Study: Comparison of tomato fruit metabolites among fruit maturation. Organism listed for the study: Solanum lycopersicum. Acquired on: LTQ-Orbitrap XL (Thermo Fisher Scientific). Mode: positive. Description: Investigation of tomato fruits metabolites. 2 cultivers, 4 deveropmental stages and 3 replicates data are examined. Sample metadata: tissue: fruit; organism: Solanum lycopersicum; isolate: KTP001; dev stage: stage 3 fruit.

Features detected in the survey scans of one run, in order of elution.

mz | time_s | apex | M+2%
153.041 | 158 | 3.4e4 | -
578.197 | 159 | 6.6e4 | -
578.186 | 159 | 5.2e4 | -
422.166 | 160 | 6.2e4 | -
383.189 | 160 | 5.2e4 | -
578.103 | 160 | 4.8e4 | -
192.066 | 161 | 5.9e4 | -
578.031 | 161 | 5.9e4 | -
192.102 | 161 | 4.5e4 | -
577.956 | 161 | 3.8e4 | -
578.040 | 163 | 5.7e4 | -
192.102 | 164 | 3.8e4 | -
199.097 | 165 | 2.8e5 | -
234.134 | 165 | 1.6e5 | -
104.107 | 165 | 8.5e4 | -
163.075 | 165 | 4.1e4 | -
262.165 | 167 | 1.8e5 | -
181.086 | 167 | 5.6e4 | -
169.086 | 168 | 1.5e5 | -
210.061 | 168 | 1.2e5 | -
175.024 | 168 | 5.8e4 | -
577.935 | 168 | 4.3e4 | -
578.022 | 168 | 3.6e4 | -
577.919 | 168 | 3.5e4 | -
342.141 | 169 | 1.0e5 | -
213.149 | 171 | 3.8e4 | -
193.034 | 172 | 9.3e4 | -
310.150 | 174 | 1.7e5 | -
644.240 | 174 | 5.8e4 | -
204.123 | 179 | 4.8e4 | -
293.123 | 179 | 4.4e4 | -
113.060 | 180 | 2.0e5 | -
131.070 | 180 | 9.1e4 | -
265.023 | 180 | 7.1e4 | -
111.080 | 180 | 5.4e4 | -
203.139 | 180 | 3.9e4 | -
106.992 | 180 | 3.8e4 | -
103.112 | 183 | 1.7e5 | -
187.097 | 183 | 8.4e4 | -
251.139 | 183 | 7.9e4 | -
325.113 | 183 | 3.8e4 | -
327.047 | 185 | 5.8e4 | -
380.149 | 187 | 1.9e5 | -
578.168 | 187 | 4.1e4 | -
138.055 | 188 | 9.7e4 | -
327.038 | 188 | 6.1e4 | -
141.959 | 190 | 2.1e5 | -
169.086 | 190 | 1.7e5 | -
221.092 | 190 | 5.4e4 | -
167.013 | 190 | 4.4e4 | -
100.076 | 190 | 3.9e4 | -
327.013 | 191 | 4.6e4 | -
578.061 | 191 | 3.5e4 | -
327.020 | 193 | 5.4e4 | -
577.980 | 193 | 4.5e4 | -
167.107 | 193 | 3.5e4 | -
146.118 | 195 | 1.9e5 | -
100.112 | 195 | 9.9e4 | -
179.107 | 195 | 3.8e4 | -
577.968 | 196 | 3.4e4 | -
128.071 | 198 | 1.5e5 | -
177.034 | 198 | 5.9e4 | -
125.060 | 198 | 4.1e4 | -
577.920 | 199 | 4.4e4 | -
578.326 | 204 | 3.4e4 | -
171.102 | 208 | 8.4e4 | -
327.039 | 208 | 6.1e4 | -
158.118 | 209 | 1.1e5 | -
141.091 | 209 | 9.3e4 | -
359.104 | 209 | 7.4e4 | -
134.987 | 209 | 6.9e4 | -
109.028 | 209 | 5.0e4 | -
578.089 | 209 | 4.6e4 | -
137.096 | 211 | 4.5e4 | -
199.156 | 213 | 7.1e4 | -
327.044 | 213 | 5.8e4 | -
327.034 | 214 | 5.8e4 | -
213.112 | 214 | 3.9e4 | -
121.122 | 216 | 2.6e5 | -
578.281 | 216 | 4.1e4 | -
199.180 | 218 | 6.5e4 | -
109.101 | 218 | 4.6e4 | -
155.107 | 219 | 9.1e4 | -
578.120 | 219 | 3.8e4 | -
149.023 | 221 | 4.7e4 | -
584.219 | 222 | 9.7e4 | -
457.155 | 224 | 3.5e4 | -
578.352 | 226 | 4.6e4 | -
578.264 | 226 | 3.7e4 | -
153.127 | 227 | 6.3e4 | -
129.127 | 227 | 5.0e4 | -
578.040 | 227 | 3.8e4 | -
311.124 | 229 | 6.9e4 | -
237.187 | 229 | 3.5e4 | -
290.196 | 231 | 5.4e4 | -
215.128 | 231 | 4.7e4 | -
577.948 | 231 | 3.6e4 | -
199.157 | 232 | 6.3e4 | -
232.154 | 234 | 5.3e4 | -
578.089 | 234 | 3.8e4 | -
